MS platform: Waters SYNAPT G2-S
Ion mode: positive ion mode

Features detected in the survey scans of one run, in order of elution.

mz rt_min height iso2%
212.060 2.54 1.8e3 -
155.107 2.54 1.4e3 -
287.091 2.54 1.3e3 -
293.146 2.54 9.4e2 -
295.154 2.54 5.9e2 -
477.103 2.56 7.2e3 -
242.138 2.56 4.8e3 -
301.070 2.56 4.5e3 -
157.122 2.56 3.2e3 -
139.112 2.56 2.1e3 -
197.115 2.56 1.9e3 -
220.097 2.56 1.6e3 -
178.086 2.56 1.4e3 -
355.173 2.56 1.0e3 -
129.069 2.56 6.9e2 -
499.083 2.56 6.8e2 -
168.069 2.56 6.7e2 -
149.060 2.56 6.6e2 -
284.148 2.56 3.5e2 -
385.146 2.57 3.9e3 -
224.128 2.57 2.7e3 -
183.102 2.57 1.4e3 -
192.102 2.57 9.9e2 -
372.237 2.57 9.8e2 -
126.022 2.57 6.6e2 -
313.163 2.57 5.7e2 -
265.105 2.57 3.7e2 -
265.143 2.57 3.5e2 -
248.126 2.59 3.4e3 -
180.138 2.59 2.6e3 -
150.092 2.59 1.5e3 -
158.082 2.59 1.1e3 -
170.081 2.59 1.0e3 -
399.126 2.59 8.4e2 -
107.050 2.59 7.6e2 -
208.134 2.59 6.4e2 -
399.164 2.59 5.2e2 -
236.128 2.59 5.0e2 -
174.091 2.61 3.9e3 -
259.096 2.61 2.2e3 -
277.107 2.61 1.8e3 -
246.113 2.61 1.6e3 -
286.110 2.61 5.6e2 -
263.164 2.61 3.9e2 -
302.142 2.63 3.5e3 -
186.092 2.63 2.1e3 -
285.115 2.63 1.9e3 -
207.101 2.63 1.4e3 -
189.091 2.63 5.8e2 -
120.081 2.63 5.7e2 -
371.131 2.64 6.8e3 -
188.071 2.64 5.6e3 -
160.076 2.64 3.5e3 -
173.117 2.64 3.4e3 -
267.120 2.64 2.2e3 -
267.157 2.64 2.0e3 -
130.066 2.64 2.0e3 -
146.060 2.64 1.9e3 -
118.065 2.64 1.9e3 -
283.099 2.64 1.5e3 -
130.050 2.64 1.4e3 -
251.127 2.64 1.1e3 -
300.087 2.64 9.8e2 -
132.081 2.64 9.4e2 -
232.099 2.64 9.2e2 -
175.039 2.64 7.8e2 -
292.157 2.64 6.8e2 -
244.154 2.66 6.3e3 -
123.117 2.66 5.9e3 -
169.123 2.66 3.4e3 -
151.112 2.66 2.7e3 -
297.167 2.66 2.1e3 -
235.133 2.66 1.8e3 -
207.065 2.66 1.4e3 -
253.143 2.66 1.1e3 -
217.123 2.66 1.0e3 -
194.118 2.66 9.1e2 -
247.132 2.66 7.3e2 -
442.204 2.66 6.6e2 -
267.119 2.66 5.9e2 -
259.135 2.66 5.1e2 -
319.153 2.66 3.8e2 -
305.111 2.68 7.4e3 -
167.107 2.68 6.2e3 -
447.091 2.68 5.4e3 -
197.129 2.68 5.2e3 -
196.133 2.68 3.9e3 -
532.644 2.68 3.2e3 -
224.129 2.68 2.1e3 -
221.128 2.68 1.8e3 -
139.112 2.68 1.3e3 -
186.113 2.68 7.6e2 -
427.192 2.68 3.7e2 -
445.075 2.69 3.8e3 -
121.101 2.69 1.9e3 -
173.132 2.69 1.7e3 -
153.091 2.69 1.3e3 -
293.042 2.69 1.1e3 -
193.159 2.69 8.2e2 -
280.096 2.69 6.8e2 -
